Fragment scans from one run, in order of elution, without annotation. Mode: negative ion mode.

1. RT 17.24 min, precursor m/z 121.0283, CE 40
mz 65.0142 intensity 0.275
mz 103.8788 intensity 0.196
mz 106.0051 intensity 0.236
mz 109.1300 intensity 0.203
mz 121.0281 intensity 1.000

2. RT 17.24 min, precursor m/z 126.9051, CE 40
mz 60.2522 intensity 0.048
mz 90.5357 intensity 0.048
mz 101.8205 intensity 0.050
mz 109.2782 intensity 0.048
mz 126.9050 intensity 1.000

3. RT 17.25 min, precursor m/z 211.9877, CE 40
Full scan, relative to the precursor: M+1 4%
mz 64.8493 intensity 0.805
mz 68.5700 intensity 0.823
mz 82.5098 intensity 0.887
mz 89.2177 intensity 0.897
mz 181.9046 intensity 0.837
mz 195.1226 intensity 1.000

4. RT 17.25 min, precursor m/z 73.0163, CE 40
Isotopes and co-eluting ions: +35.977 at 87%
mz 70.7213 intensity 0.595
mz 73.0163 intensity 1.000

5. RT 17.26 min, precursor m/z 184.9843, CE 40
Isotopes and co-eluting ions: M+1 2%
mz 53.0400 intensity 0.111
mz 55.9589 intensity 0.105
mz 71.9480 intensity 0.094
mz 99.9990 intensity 0.097
mz 118.9929 intensity 1.000
mz 152.0015 intensity 0.105
mz 184.9840 intensity 0.135

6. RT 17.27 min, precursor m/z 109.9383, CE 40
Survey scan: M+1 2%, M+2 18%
mz 58.0291 intensity 0.321
mz 82.0293 intensity 0.196
mz 83.0247 intensity 0.189
mz 100.8950 intensity 0.145
mz 109.9383 intensity 1.000

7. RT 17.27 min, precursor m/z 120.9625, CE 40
mz 54.0349 intensity 0.106
mz 74.9692 intensity 0.268
mz 92.0827 intensity 0.120
mz 120.9625 intensity 1.000

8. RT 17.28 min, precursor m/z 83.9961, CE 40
mz 55.0263 intensity 1.000
mz 63.0868 intensity 0.924
mz 83.9964 intensity 0.949

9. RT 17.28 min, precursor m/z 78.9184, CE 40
mz 64.0061 intensity 0.112
mz 70.7670 intensity 0.013
mz 74.8265 intensity 0.015
mz 77.0140 intensity 0.017
mz 78.9185 intensity 1.000

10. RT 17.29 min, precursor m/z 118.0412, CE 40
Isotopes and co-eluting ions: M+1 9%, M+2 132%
mz 52.4222 intensity 0.465
mz 72.6663 intensity 0.481
mz 72.9719 intensity 1.000
mz 86.7878 intensity 0.505
mz 87.7387 intensity 0.492
mz 97.9248 intensity 0.483

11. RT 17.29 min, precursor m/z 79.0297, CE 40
mz 55.3300 intensity 0.131
mz 64.0061 intensity 0.714
mz 65.2338 intensity 0.131
mz 67.8027 intensity 0.152
mz 79.0297 intensity 1.000

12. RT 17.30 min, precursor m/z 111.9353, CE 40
mz 57.4956 intensity 0.872
mz 67.2799 intensity 1.000
mz 82.8331 intensity 0.987

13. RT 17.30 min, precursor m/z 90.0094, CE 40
mz 89.0143 intensity 0.093
mz 90.0093 intensity 1.000

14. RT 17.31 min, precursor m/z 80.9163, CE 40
mz 53.7635 intensity 0.016
mz 55.9769 intensity 0.015
mz 61.7208 intensity 0.017
mz 80.9164 intensity 1.000

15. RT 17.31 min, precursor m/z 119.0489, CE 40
mz 72.9721 intensity 1.000
mz 76.5483 intensity 0.161
mz 77.5641 intensity 0.127
mz 80.0108 intensity 0.165
mz 86.7710 intensity 0.158

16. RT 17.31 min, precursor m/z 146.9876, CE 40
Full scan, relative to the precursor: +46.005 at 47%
mz 60.5448 intensity 0.990
mz 71.1883 intensity 0.833
mz 74.5178 intensity 1.000
mz 107.5439 intensity 0.888
mz 144.2225 intensity 0.863

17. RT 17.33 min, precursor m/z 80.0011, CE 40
mz 73.0965 intensity 0.469
mz 80.0013 intensity 1.000

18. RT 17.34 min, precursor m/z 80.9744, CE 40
mz 51.1922 intensity 1.000
mz 54.6497 intensity 0.995

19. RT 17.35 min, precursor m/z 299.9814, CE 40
mz 139.9523 intensity 1.000
mz 177.1501 intensity 0.763
mz 181.0718 intensity 0.925
mz 237.1410 intensity 0.838
mz 239.8164 intensity 0.805
mz 243.2159 intensity 0.869
mz 286.3144 intensity 0.808

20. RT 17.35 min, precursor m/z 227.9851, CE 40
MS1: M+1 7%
mz 68.8202 intensity 0.819
mz 76.5725 intensity 0.769
mz 92.0807 intensity 0.708
mz 113.9923 intensity 1.000
mz 215.0637 intensity 0.790

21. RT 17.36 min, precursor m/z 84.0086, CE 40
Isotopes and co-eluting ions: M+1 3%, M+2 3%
mz 57.5498 intensity 1.000
mz 62.5039 intensity 0.976
mz 63.9262 intensity 0.894
mz 65.4785 intensity 0.803
mz 69.1144 intensity 0.855
mz 78.8850 intensity 0.873

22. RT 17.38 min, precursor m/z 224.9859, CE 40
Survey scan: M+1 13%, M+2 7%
mz 109.0759 intensity 0.483
mz 158.9943 intensity 1.000
mz 201.7809 intensity 0.522
mz 211.9791 intensity 0.512

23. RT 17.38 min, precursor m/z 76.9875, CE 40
mz 59.3608 intensity 0.034
mz 59.9847 intensity 1.000
mz 76.9875 intensity 0.066

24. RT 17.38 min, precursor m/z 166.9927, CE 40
mz 62.9809 intensity 0.467
mz 124.0883 intensity 0.477
mz 166.9925 intensity 1.000

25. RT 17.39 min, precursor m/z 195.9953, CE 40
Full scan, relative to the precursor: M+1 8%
mz 53.0854 intensity 0.798
mz 65.8275 intensity 1.000
mz 73.4510 intensity 0.864
mz 135.6831 intensity 0.857
mz 139.1240 intensity 0.859
mz 151.9924 intensity 0.858

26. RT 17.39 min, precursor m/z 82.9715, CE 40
mz 58.8504 intensity 1.000
mz 69.5181 intensity 0.987
mz 79.0401 intensity 0.947

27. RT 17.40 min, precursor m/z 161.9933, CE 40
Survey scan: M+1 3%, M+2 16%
mz 55.7290 intensity 0.489
mz 61.3930 intensity 0.492
mz 77.7588 intensity 0.440
mz 92.3545 intensity 0.464
mz 144.9580 intensity 0.489
mz 161.9946 intensity 1.000

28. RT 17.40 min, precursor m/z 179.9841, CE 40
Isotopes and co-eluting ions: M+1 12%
mz 57.0880 intensity 0.645
mz 101.1222 intensity 0.643
mz 102.0144 intensity 0.638
mz 103.0097 intensity 0.732
mz 168.2052 intensity 0.763
mz 179.9848 intensity 1.000

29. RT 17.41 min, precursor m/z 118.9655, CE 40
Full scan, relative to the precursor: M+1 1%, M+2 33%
mz 63.0427 intensity 0.043
mz 63.0530 intensity 0.035
mz 72.9722 intensity 0.281
mz 77.9622 intensity 0.034
mz 104.0921 intensity 0.041
mz 104.9065 intensity 0.038
mz 112.1539 intensity 0.037
mz 118.9655 intensity 1.000

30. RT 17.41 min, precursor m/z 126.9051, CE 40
mz 84.3957 intensity 0.175
mz 117.2748 intensity 0.208
mz 126.9050 intensity 1.000

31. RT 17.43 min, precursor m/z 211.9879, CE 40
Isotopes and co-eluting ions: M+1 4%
mz 68.1817 intensity 0.888
mz 84.3340 intensity 0.834
mz 111.5281 intensity 0.855
mz 139.0098 intensity 0.947
mz 164.3807 intensity 1.000

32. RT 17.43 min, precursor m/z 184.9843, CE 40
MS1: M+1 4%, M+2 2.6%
mz 65.2785 intensity 0.073
mz 114.0102 intensity 0.086
mz 118.9927 intensity 1.000
mz 184.9845 intensity 0.114

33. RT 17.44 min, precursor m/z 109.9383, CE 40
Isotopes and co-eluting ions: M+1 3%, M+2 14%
mz 54.4831 intensity 0.135
mz 61.6159 intensity 0.127
mz 67.4550 intensity 0.125
mz 67.9011 intensity 0.129
mz 67.9979 intensity 0.122
mz 82.2349 intensity 0.126
mz 92.6134 intensity 0.139
mz 94.1698 intensity 0.157
mz 97.2135 intensity 0.147
mz 109.9382 intensity 1.000

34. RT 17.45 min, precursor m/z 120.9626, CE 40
mz 58.0752 intensity 0.119
mz 74.9692 intensity 0.186
mz 90.9641 intensity 0.119
mz 120.9624 intensity 1.000

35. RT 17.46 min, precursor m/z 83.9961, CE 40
mz 52.3286 intensity 1.000
mz 55.7039 intensity 0.952
mz 67.9473 intensity 0.952

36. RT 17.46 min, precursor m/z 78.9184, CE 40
mz 50.0406 intensity 0.013
mz 55.6290 intensity 0.015
mz 60.7225 intensity 0.015
mz 61.1456 intensity 0.014
mz 64.0060 intensity 0.022
mz 64.2901 intensity 0.016
mz 69.8599 intensity 0.014
mz 76.4868 intensity 0.014
mz 78.9185 intensity 1.000

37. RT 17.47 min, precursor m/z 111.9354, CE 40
mz 50.3357 intensity 0.662
mz 51.5513 intensity 0.665
mz 70.3684 intensity 0.660
mz 70.7173 intensity 0.802
mz 111.9357 intensity 1.000

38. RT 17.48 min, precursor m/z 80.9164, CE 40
mz 64.6435 intensity 0.017
mz 70.4984 intensity 0.020
mz 73.3783 intensity 0.019
mz 75.1320 intensity 0.023
mz 80.9164 intensity 1.000

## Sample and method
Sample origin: Canis lupus familiaris
Mass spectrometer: Thermo Q Exactive Orbitrap
Material: serum
Sample: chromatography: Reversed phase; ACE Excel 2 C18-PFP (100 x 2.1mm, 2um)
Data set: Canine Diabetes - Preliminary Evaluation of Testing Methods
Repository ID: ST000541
